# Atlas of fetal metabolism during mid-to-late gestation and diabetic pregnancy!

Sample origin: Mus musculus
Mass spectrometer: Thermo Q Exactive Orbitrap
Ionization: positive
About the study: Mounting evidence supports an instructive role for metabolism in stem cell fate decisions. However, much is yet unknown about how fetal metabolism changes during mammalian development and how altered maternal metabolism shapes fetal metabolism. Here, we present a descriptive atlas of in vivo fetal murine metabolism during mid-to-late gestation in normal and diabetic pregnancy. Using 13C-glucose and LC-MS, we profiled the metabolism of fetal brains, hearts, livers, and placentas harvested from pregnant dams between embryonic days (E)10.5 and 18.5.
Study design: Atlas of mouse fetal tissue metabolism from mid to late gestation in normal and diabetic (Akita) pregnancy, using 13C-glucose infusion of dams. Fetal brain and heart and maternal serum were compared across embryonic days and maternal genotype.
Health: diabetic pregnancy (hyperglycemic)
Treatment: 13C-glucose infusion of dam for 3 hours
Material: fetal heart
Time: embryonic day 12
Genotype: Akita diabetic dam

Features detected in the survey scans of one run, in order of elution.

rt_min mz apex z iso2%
1.36 590.359 1.3e6 - -
1.40 504.322 6.5e7 1 5
1.40 487.295 1.9e6 1 -
1.40 389.253 1.6e6 3 -
1.40 263.684 1.1e6 - -
1.40 334.478 1.1e6 - -
1.40 290.188 9.2e5 - -
1.40 672.340 8.3e5 1 -
1.40 292.191 8.0e5 - -
1.40 362.985 6.7e5 - -
1.40 384.581 6.0e5 - -
1.40 973.584 4.8e5 - -
1.40 292.442 4.7e5 - -
1.40 990.611 4.6e5 - -
1.40 359.733 3.7e5 - -
1.40 350.206 3.3e5 - -
1.40 491.794 2.9e5 - -
1.40 288.687 2.6e5 - -
1.40 422.591 2.6e5 - -
1.46 654.330 2.3e7 1 7
1.46 638.335 1.0e7 1 7
1.46 256.850 2.5e6 3 -
1.46 351.242 2.2e6 3 -
1.46 294.860 1.7e6 3 -
1.46 637.302 1.6e6 1 -
1.46 72.703 1.4e6 - -
1.46 801.550 1.3e6 1 -
1.46 621.308 1.2e6 1 -
1.46 628.193 1.0e6 1 42
1.46 702.211 9.1e5 - -
1.46 680.478 7.5e5 1 -
1.46 419.314 7.2e5 - -
1.46 334.728 6.4e5 - -
1.46 776.229 6.2e5 1 44
1.46 70.926 5.6e5 - -
1.46 527.336 5.6e5 - -
1.46 748.525 5.5e5 - -
1.46 764.519 5.4e5 - -
1.46 445.634 5.0e5 3 -
1.46 72.814 4.9e5 - -
1.46 583.877 4.9e5 - -
1.46 376.341 4.6e5 - -
1.46 854.567 4.2e5 - -
1.46 804.551 4.2e5 - -
1.46 544.361 3.9e5 - -
1.46 483.645 3.7e5 3 -
1.46 704.210 3.5e5 - -
1.46 463.782 3.3e5 - -
1.46 876.559 3.0e5 - -
1.46 686.180 2.4e5 - -
1.50 502.315 3.3e7 1 -
1.50 768.567 6.4e6 1 15
1.50 782.567 6.0e6 1 -
1.50 485.288 5.4e6 1 -
1.50 918.574 4.7e6 1 19
1.50 384.771 3.7e6 2 -
1.50 784.582 3.7e6 1 -
1.50 806.567 3.6e6 1 -
1.50 902.578 3.3e6 1 39
1.50 338.340 3.1e6 1 -
1.50 300.198 2.6e6 2 -
1.50 786.598 1.9e6 1 21
1.50 756.551 1.8e6 1 -
1.50 441.786 1.7e6 2 -
1.50 832.582 1.5e6 1 -
1.50 282.155 1.3e6 - -
1.50 452.320 1.3e6 1 -
1.50 526.360 1.2e6 2 -
1.50 830.567 1.1e6 1 -
1.50 434.779 8.6e5 2 -
1.50 900.563 7.8e5 1 -
1.50 554.175 6.4e5 1 -
1.50 704.519 5.3e5 - -
1.50 754.535 4.8e5 - -
1.50 740.519 4.3e5 - -
1.50 467.277 4.3e5 - -
1.50 851.248 3.9e5 - -
1.50 391.283 3.8e5 - -
1.50 724.525 3.6e5 - -
1.50 85.396 3.4e5 - -
1.50 438.377 3.4e5 - -
1.50 790.535 3.0e5 - -
1.50 750.540 3.0e5 1 -
1.50 531.407 2.9e5 - -
1.50 71.085 2.9e5 - -
1.50 435.393 2.3e5 - -
1.55 758.567 6.7e6 1 -
1.55 284.294 5.0e6 1 -
1.55 732.551 4.0e6 1 20
1.55 760.582 3.8e6 1 13
1.55 466.174 3.3e6 1 -
1.55 310.309 3.0e6 1 -
1.55 808.582 2.8e6 1 -
1.55 591.580 2.7e6 1 13
1.55 619.611 2.6e6 1 -
1.55 810.597 2.3e6 1 26
1.55 766.553 1.9e6 1 -
1.55 730.536 1.4e6 1 -
1.55 780.551 1.2e6 1 -
1.55 293.190 1.2e6 2 -
1.55 916.559 1.1e6 1 -
1.55 282.342 1.1e6 - -
1.55 834.597 1.1e6 1 -
1.55 299.257 9.2e5 - -
1.55 390.320 8.0e5 - -
1.55 599.389 8.0e5 - -
1.55 282.253 8.0e5 - -
1.55 617.596 7.1e5 1 -
1.55 247.241 7.1e5 - -
1.55 706.536 5.9e5 1 -
1.55 336.567 5.8e5 3 -
1.55 271.226 5.3e5 - -
1.55 336.325 5.2e5 - -
1.55 392.315 5.1e5 - -
1.55 585.373 5.0e5 - -
1.55 280.328 5.0e5 - -
1.55 323.305 5.0e5 - -
1.55 730.418 4.9e5 - -
1.55 532.383 4.4e5 - -
1.55 288.252 4.2e5 - -
1.55 383.763 3.9e5 - -
1.55 84.285 3.8e5 - -
1.55 667.948 3.7e5 - -
1.55 576.409 3.5e5 - -
1.55 373.293 3.2e5 - -
1.55 86.951 3.1e5 - -
1.55 352.320 3.1e5 - -
1.55 722.502 2.7e5 - -
1.55 703.573 2.7e5 - -
1.55 432.237 2.5e5 - -
1.55 165.163 2.3e5 - -
1.55 792.588 2.3e5 - -
1.59 282.278 4.9e8 1 2
1.59 563.549 2.4e8 1 8
1.59 561.534 1.0e8 1 -
1.59 297.289 3.2e7 1 -
1.59 299.305 2.5e7 1 2
1.59 265.252 2.8e6 1 -
1.59 280.313 2.0e6 1 -
1.59 468.190 1.4e6 1 -
1.59 450.378 1.1e6 1 -
1.59 280.137 1.0e6 - -
1.59 451.163 9.1e5 - -
1.59 70.569 8.8e5 - -
1.59 668.462 7.3e5 1 -
1.59 583.376 7.0e5 - -
1.59 184.169 6.8e5 - -
1.59 379.247 6.3e5 - -
1.59 70.065 5.6e5 - -
1.59 83.085 5.2e5 - -
1.59 416.227 5.1e5 - -
1.59 140.885 4.8e5 - -
1.59 212.200 4.8e5 - -
1.59 308.294 4.6e5 - -
1.59 444.331 4.5e5 - -
1.59 488.357 4.3e5 - -
1.59 279.158 4.2e5 - -
1.59 337.200 3.9e5 - -
1.59 281.212 3.6e5 - -
1.59 394.351 3.6e5 - -
1.59 375.310 3.5e5 - -
1.59 269.210 3.4e5 - -
1.59 558.420 3.2e5 - -
1.59 482.404 2.9e5 - -
1.59 426.342 2.9e5 - -
1.59 326.304 2.8e5 - -
1.59 133.101 2.8e5 - -
1.59 327.336 2.5e5 - -
1.59 364.341 2.4e5 - -
1.59 179.179 2.3e5 - -
1.59 81.394 2.2e5 - -
1.64 280.263 2.8e8 1 1
1.64 537.534 2.8e7 1 7
1.64 256.263 2.6e7 1 2
1.64 298.273 1.6e7 1 2
1.64 559.518 1.3e7 1 -
1.64 263.236 9.8e6 1 -
1.64 404.218 3.7e6 1 48
1.64 509.502 3.4e6 1 -
1.64 282.294 3.2e6 1 -
1.64 387.192 2.8e6 1 17
1.64 245.226 1.7e6 1 -
1.64 282.403 1.4e6 1 -
1.64 511.519 1.3e6 1 -
1.64 270.242 1.2e6 1 -
1.64 282.304 9.3e5 - -
1.64 485.357 9.3e5 1 -
1.64 442.337 6.8e5 - -
1.64 589.564 6.7e5 1 -
1.64 362.758 6.6e5 - -
1.64 382.278 5.8e5 - -
1.64 579.543 4.7e5 - -
1.64 286.237 4.6e5 - -
1.64 440.320 4.6e5 - -
1.64 422.346 4.4e5 - -
1.64 210.185 4.4e5 - -
1.64 72.044 4.2e5 - -
1.64 224.200 3.6e5 - -
1.64 356.278 3.1e5 - -
1.64 286.273 2.9e5 - -
